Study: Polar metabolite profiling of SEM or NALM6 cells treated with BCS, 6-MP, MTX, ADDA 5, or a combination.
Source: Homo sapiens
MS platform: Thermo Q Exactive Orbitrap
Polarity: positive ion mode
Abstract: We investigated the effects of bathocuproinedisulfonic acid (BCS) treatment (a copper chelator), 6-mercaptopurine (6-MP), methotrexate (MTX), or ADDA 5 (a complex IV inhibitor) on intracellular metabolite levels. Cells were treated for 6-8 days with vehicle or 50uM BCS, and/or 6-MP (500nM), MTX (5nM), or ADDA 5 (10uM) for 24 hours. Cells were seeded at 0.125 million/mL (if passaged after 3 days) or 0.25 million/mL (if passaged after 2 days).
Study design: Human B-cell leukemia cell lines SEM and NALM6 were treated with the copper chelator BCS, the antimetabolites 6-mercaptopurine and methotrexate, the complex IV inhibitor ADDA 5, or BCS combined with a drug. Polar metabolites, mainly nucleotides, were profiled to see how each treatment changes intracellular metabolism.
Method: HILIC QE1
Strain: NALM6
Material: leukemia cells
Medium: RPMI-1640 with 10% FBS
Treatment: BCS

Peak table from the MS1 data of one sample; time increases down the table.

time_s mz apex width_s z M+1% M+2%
57 202.108 3.0e5 41 - - -
57 74.060 3.0e5 46 - - -
57 163.097 2.7e5 10 - - -
57 166.097 2.4e5 45 - - -
57 82.052 2.4e5 9 - - -
57 142.061 2.3e5 45 - - -
57 152.016 2.2e5 13 - - -
57 91.050 2.0e5 9 - - -
57 97.039 1.5e5 30 - - -
57 168.084 1.4e5 28 - - -
57 169.108 1.4e5 15 - - -
57 107.060 1.4e5 12 - - -
57 144.138 1.2e5 39 - - -
57 171.076 1.1e5 31 - - -
57 150.066 9.7e4 43 - - -
57 220.119 9.6e4 39 - - -
57 109.063 9.5e4 41 - - -
57 139.086 9.2e4 13 - - -
57 139.017 8.7e4 65 - - -
59 154.050 1.9e5 14 - - -
59 79.021 5.9e4 36 - - -
60 74.098 2.1e5 19 - - -
60 278.247 1.4e5 17 - - -
60 329.004 1.3e5 23 - - -
60 142.122 1.0e5 56 - - -
60 277.199 9.1e4 18 - - -
60 512.284 8.6e4 75 - - -
60 357.171 8.2e4 16 - - -
60 363.161 8.0e4 14 - - -
60 397.378 6.9e4 14 - - -
60 523.255 6.0e4 13 - - -
62 229.199 4.1e5 13 - - -
62 267.083 3.5e5 13 - - -
62 172.133 3.3e5 16 - - -
62 273.253 2.5e5 11 - - -
62 143.039 2.1e5 17 - - -
62 280.100 2.0e5 13 - - -
62 135.101 1.9e5 13 - - -
62 156.138 1.8e5 16 - - -
62 191.164 1.5e5 18 - - -
62 290.268 1.4e5 14 - - -
62 302.244 1.4e5 15 - - -
62 254.084 1.3e5 16 - - -
62 327.007 1.3e5 24 - - -
62 270.242 1.2e5 18 - - -
62 289.248 1.1e5 13 - - -
62 208.169 1.1e5 19 - - -
62 192.138 1.0e5 27 - - -
62 328.175 1.0e5 10 - - -
62 256.227 9.7e4 14 - - -
62 398.178 9.3e4 13 - - -
62 314.196 9.1e4 27 - - -
62 549.231 9.1e4 16 - - -
62 234.917 8.3e4 30 - - -
62 109.101 8.1e4 13 - - -
62 155.106 8.0e4 8 - - -
62 214.090 7.9e4 21 - - -
62 181.158 7.7e4 18 - - -
62 140.107 7.7e4 31 - - -
62 420.115 7.6e4 10 - - -
62 318.190 7.5e4 19 - - -
62 146.165 7.4e4 8 - - -
62 682.485 7.4e4 20 - - -
62 184.133 7.4e4 17 - - -
62 536.163 7.1e4 13 - - -
62 152.047 7.0e4 26 - - -
62 430.242 6.7e4 10 - - -
62 429.182 6.6e4 7 - - -
62 146.980 6.2e4 10 - - -
64 351.160 6.9e4 10 - - -
64 553.186 5.8e4 15 - - -
64 295.211 5.8e4 8 - - -
65 264.159 6.4e4 23 - - -
67 297.134 4.9e5 19 - - -
67 276.195 3.9e5 11 - - -
67 431.383 3.3e5 11 1 33 -
67 336.325 2.4e5 16 1 32 -
67 227.183 2.3e5 17 - - -
67 282.115 2.1e5 16 - - -
67 198.185 2.0e5 13 - - -
67 250.177 2.0e5 13 - - -
67 164.143 1.7e5 14 - - -
67 175.148 1.6e5 14 - - -
67 266.172 1.6e5 11 - - -
67 464.372 1.3e5 16 - - -
67 252.105 1.2e5 8 - - -
67 300.216 1.2e5 28 - - -
67 551.170 1.1e5 26 - - -
67 274.273 1.1e5 53 - - -
67 175.123 1.1e5 26 - - -
67 156.102 1.1e5 20 - - -
67 158.165 9.9e4 19 - - -
67 353.324 9.6e4 16 - - -
67 205.086 9.1e4 29 - - -
67 202.143 8.5e4 10 - - -
67 244.932 8.2e4 26 - - -
67 308.167 7.8e4 62 - - -
67 264.105 7.7e4 23 - - -
67 449.337 7.3e4 10 - - -
67 238.179 7.1e4 11 - - -
67 315.174 6.8e4 34 - - -
67 522.198 6.3e4 8 - - -
69 286.248 2.1e5 14 - - -
69 459.415 1.1e5 56 - - -
69 242.211 8.2e4 10 - - -
69 734.567 8.2e4 11 - - -
69 746.603 7.9e4 19 - - -
69 272.098 7.9e4 16 - - -
69 345.227 6.3e4 10 - - -
69 311.179 5.9e4 15 - - -
70 104.107 1.6e5 26 - - -
72 112.050 6.2e5 5 - - -
72 72.068 5.7e5 24 - - -
72 91.050 1.7e5 18 - - -
72 84.055 1.4e5 21 - - -
72 195.076 8.1e4 88 - - -
72 457.290 6.0e4 18 - - -
73 114.066 7.0e5 28 - - -
73 137.082 6.3e5 29 - - -
73 117.066 5.4e5 24 - - -
73 156.076 4.7e5 29 - - -
73 124.125 4.0e5 6 - - -
73 119.081 3.7e5 6 - - -
73 115.050 3.6e5 24 - - -
73 87.055 3.3e5 23 - - -
73 103.086 3.1e5 18 - - -
73 142.097 3.0e5 24 - - -
73 126.066 2.9e5 28 - - -
73 144.076 2.8e5 24 - - -
73 139.073 2.8e5 15 - - -
73 101.034 2.5e5 23 - - -
73 152.082 2.0e5 26 - - -
73 183.087 2.0e5 10 - - -
73 158.092 1.8e5 24 - - -
73 116.081 1.7e5 19 - - -
73 139.098 1.7e5 15 - - -
73 128.082 1.4e5 26 - - -
73 130.061 1.3e5 21 - - -
73 107.060 1.3e5 19 - - -
73 220.119 1.1e5 23 - - -
73 148.087 1.1e5 21 - - -
73 160.071 1.1e5 21 - - -
73 133.060 1.1e5 23 - - -
73 90.055 9.9e4 15 - - -
73 92.034 6.6e4 10 - - -
73 124.021 6.6e4 11 - - -
73 105.066 6.4e4 11 - - -
75 138.066 5.4e5 24 - - -
75 155.092 5.0e5 29 - - -
75 196.119 5.0e5 23 - - -
75 166.108 4.4e5 23 - - -
75 74.060 3.4e5 26 - - -
75 197.103 2.7e5 24 - - -
75 161.082 2.0e5 23 - - -
75 126.102 1.8e5 34 - - -
75 165.113 1.7e5 26 - - -
75 154.061 1.4e5 31 - - -
75 165.077 1.3e5 29 - - -
75 123.447 1.1e5 13 - - -
75 139.086 1.0e5 33 - - -
75 124.731 9.9e4 21 - - -
75 136.050 8.9e4 29 - - -
75 91.724 6.9e4 24 - - -
75 471.269 6.3e4 28 - - -
77 136.061 7.4e5 50 - - -
77 81.045 6.7e5 24 - - -
77 112.050 6.2e5 19 - - -
77 149.082 5.6e5 23 - - -
77 167.092 5.1e5 29 - - -
77 178.108 4.4e5 23 - - -
77 386.162 2.5e5 81 - - -
77 172.071 1.5e5 13 - - -
77 195.135 1.2e5 19 - - -
77 121.063 9.9e4 19 - - -
77 167.045 9.2e4 13 - - -
77 485.219 8.7e4 54 - - -
77 169.097 7.6e4 18 - - -
77 161.070 6.9e4 18 - - -
78 99.055 3.0e5 28 - - -
78 124.062 9.2e4 10 - - -
78 449.366 7.7e4 35 - - -
78 186.087 7.5e4 10 - - -
78 103.050 7.4e4 23 - - -
78 80.049 6.4e4 11 - - -
78 118.061 5.4e4 16 - - -
80 122.071 7.2e5 24 - - -
80 110.071 2.6e5 16 - - -
80 124.100 1.4e5 21 - - -
80 129.065 1.1e5 34 - - -
81 124.094 3.4e5 18 - - -
81 202.108 3.0e5 21 - - -
81 179.081 1.3e5 33 - - -
81 124.102 1.3e5 19 - - -
81 124.074 1.1e5 10 - - -
81 123.091 1.1e5 54 - - -
81 99.068 1.1e5 19 - - -
81 96.055 7.4e4 10 - - -
81 184.072 6.4e4 13 - - -
83 124.123 4.8e5 18 - - -
83 141.089 6.4e4 18 - - -
85 82.052 5.2e5 13 - - -
85 461.358 4.0e5 28 - - -
85 124.071 1.6e5 23 - - -
85 124.105 1.3e5 16 - - -
85 477.166 1.3e5 28 - - -
85 193.060 1.2e5 89 - - -
85 89.034 1.1e5 21 - - -
85 168.084 9.6e4 24 - - -
85 171.087 9.5e4 23 - - -
85 154.990 9.5e4 8 - - -
85 425.287 8.9e4 20 - - -
85 762.592 8.6e4 26 - - -
85 170.096 8.4e4 13 - - -
86 124.039 7.4e4 24 - - -
88 124.096 2.5e5 18 - - -
88 166.097 2.5e5 26 - - -
88 124.097 2.1e5 15 - - -
88 120.055 1.5e5 23 - - -
88 169.072 1.4e5 23 - - -
88 186.095 1.2e5 21 - - -
88 84.064 9.2e4 26 - - -
88 150.066 8.8e4 21 - - -
88 117.070 6.6e4 20 - - -
88 166.061 5.7e4 21 - - -
90 124.049 5.4e5 29 - - -
90 436.222 1.3e5 23 - - -
90 462.361 1.0e5 85 - - -
90 174.087 9.3e4 23 - - -
90 167.045 7.6e4 10 - - -
90 476.393 7.3e4 13 - - -
90 213.086 6.8e4 13 - - -
91 113.071 2.9e5 36 - - -
91 519.259 2.4e5 75 - - -
91 142.061 1.8e5 23 - - -
91 170.092 1.6e5 19 - - -
91 169.108 1.4e5 24 - - -
91 209.103 1.0e5 18 - - -
91 132.076 7.2e4 19 - - -
91 352.168 6.6e4 11 - - -
93 73.076 9.0e5 7 - - -
93 112.087 6.4e5 21 - - -
93 97.076 4.4e5 7 - - -
93 154.097 2.9e5 15 - - -
93 115.086 2.5e5 26 - - -
93 102.066 2.2e5 29 - - -
93 136.087 2.1e5 26 - - -
93 151.096 1.7e5 18 - - -
93 168.113 1.6e5 16 - - -
93 131.081 1.5e5 7 - - -
93 145.097 1.4e5 64 - - -
93 138.102 1.3e5 31 - - -
93 176.139 1.1e5 36 - - -
93 129.102 7.2e4 10 - - -
94 88.112 9.8e4 70 - - -
94 564.222 8.2e4 18 - - -
96 128.953 6.8e5 15 - - -
96 438.220 5.2e5 60 - - -
96 250.177 2.3e5 13 - - -
96 445.382 2.0e5 18 - - -
96 193.143 1.4e5 24 - - -
96 256.226 1.0e5 18 - - -
96 182.077 1.0e5 42 - - -
96 152.047 1.0e5 15 - - -
96 123.040 9.7e4 21 - - -
96 408.308 8.7e4 10 - - -
96 430.243 8.5e4 10 - - -
96 78.956 8.3e4 47 - - -
96 155.106 6.8e4 11 - - -
96 399.177 6.7e4 8 - - -
96 387.165 5.6e4 36 - - -
98 144.927 5.4e5 31 - - -
98 282.132 2.6e5 29 - - -
98 428.384 2.4e5 23 - - -
98 147.091 2.3e5 21 - - -
98 135.101 1.8e5 18 - - -
98 266.172 1.6e5 10 - - -
98 302.243 1.5e5 13 - - -
98 305.141 1.5e5 16 - - -
98 328.175 1.4e5 16 - - -
98 343.146 1.4e5 16 - - -
98 270.115 1.4e5 20 - - -
98 191.164 1.2e5 15 - - -
98 182.190 1.2e5 34 - - -
98 186.148 1.1e5 29 - - -
98 142.086 1.1e5 23 - - -
98 300.216 1.0e5 15 - - -
98 245.072 9.9e4 11 - - -
98 449.337 9.8e4 11 - - -
98 237.169 9.8e4 20 - - -
98 234.917 9.6e4 7 - - -
98 339.160 8.9e4 15 - - -
98 214.090 8.9e4 21 - - -
98 200.128 8.8e4 53 - - -
98 329.004 8.7e4 10 - - -
98 158.165 8.5e4 8 - - -
98 221.016 8.4e4 8 - - -
98 204.065 8.2e4 15 - - -
98 181.158 8.1e4 8 - - -
98 244.932 8.0e4 10 - - -
98 205.085 7.6e4 13 - - -
98 215.139 7.6e4 13 - - -
98 536.163 7.5e4 8 - - -
98 202.143 7.2e4 13 - - -
98 429.182 7.1e4 11 - - -
98 336.141 6.9e4 10 - - -
98 184.133 6.8e4 7 - - -
98 414.173 6.7e4 15 - - -
98 230.175 6.5e4 15 - - -
98 247.153 6.2e4 10 - - -
98 449.235 5.5e4 7 - - -
99 125.084 9.0e5 10 - - -
99 123.079 8.5e5 7 - - -
99 81.045 6.2e5 7 - - -
99 160.096 1.1e5 51 - - -
99 252.105 1.0e5 10 - - -
99 420.116 7.8e4 18 - - -
99 163.075 7.3e4 7 - - -
99 163.111 6.9e4 29 - - -
101 178.122 3.4e5 39 - - -
101 170.117 1.5e5 31 - - -
101 152.107 5.3e4 8 - - -
103 120.065 2.7e5 23 - - -
103 286.248 2.3e5 20 - - -
103 410.373 2.0e5 20 - - -
103 164.143 1.8e5 18 - - -
104 537.191 5.4e5 23 1 41 -
104 356.167 4.0e5 31 - - -
104 419.112 3.6e5 16 - - -
104 431.384 3.4e5 19 1 33 -
104 330.336 3.0e5 27 - - -
104 130.159 1.5e5 18 - - -
104 503.229 1.4e5 28 - - -
106 884.541 6.4e5 8 - - -
106 860.540 4.3e5 11 1 63 -
106 810.525 3.9e5 8 - - -
106 862.557 3.1e5 11 - - -
106 771.513 3.0e5 11 - - -
106 522.251 2.9e5 24 - - -
106 907.530 2.9e5 8 - - -
106 386.276 2.7e5 6 - - -
106 859.530 2.6e5 11 - - -
106 834.525 2.6e5 6 1 75 -
106 299.073 2.3e5 18 - - -
106 278.120 2.1e5 15 - - -
106 282.115 2.0e5 18 - - -
106 289.248 1.8e5 11 - - -
106 290.268 1.7e5 18 - - -
106 551.170 1.3e5 15 - - -
107 876.558 7.0e5 13 1 51 -
107 283.078 4.9e5 42 - - -
107 599.502 4.5e5 11 - - -
107 267.083 3.7e5 21 - - -
107 100.509 3.1e5 8 - - -
107 387.289 2.7e5 6 - - -
107 864.572 2.6e5 6 - - -
107 178.159 2.6e5 26 - - -
107 312.125 2.5e5 23 - - -
107 100.508 2.3e5 10 - - -
107 925.518 2.1e5 6 - - -
107 254.084 1.7e5 19 - - -
109 880.587 6.7e5 14 1 78 -
109 918.369 6.2e5 10 - - -
109 885.366 5.9e5 10 1 51 -
109 943.419 3.7e5 11 - - -
109 901.344 3.7e5 6 - - -
109 350.156 3.4e5 29 - - -
109 150.127 3.1e5 145 - - -
109 301.089 2.5e5 19 - - -
111 680.479 8.6e5 29 1 58 -
111 695.357 8.6e5 13 1 40 -
111 682.362 6.5e5 10 - - -
111 716.521 5.8e5 22 - - -
111 776.554 5.7e5 21 - - -
111 443.304 4.6e5 8 - - -
111 774.540 4.4e5 11 1 60 -
111 719.343 3.8e5 6 - - -
111 658.291 3.4e5 10 - - -
111 691.313 3.3e5 10 - - -
111 637.304 3.2e5 10 - - -
111 879.573 2.8e5 6 - - -
111 369.351 2.4e5 10 - - -
111 87.839 2.2e5 8 - - -
111 746.510 1.8e5 6 - - -
112 764.521 8.7e5 14 1 58 -
112 844.651 3.1e5 11 - - -
112 280.100 3.0e5 21 - - -
112 852.555 3.0e5 8 - - -
112 128.070 2.5e5 23 - - -
114 690.539 9.1e5 13 1 44 -
114 342.190 8.6e5 9 - - -
114 86.950 8.4e5 16 - - -
114 87.511 8.3e5 17 - - -
114 822.633 8.3e5 17 1 83 -
114 449.148 7.5e5 9 - - -
114 89.840 7.3e5 14 - - -
114 811.665 7.0e5 19 1 48 -
114 862.626 6.3e5 17 - - -
114 538.519 6.2e5 24 1 52 -
114 87.623 6.2e5 14 - - -
114 89.954 6.1e5 14 - - -
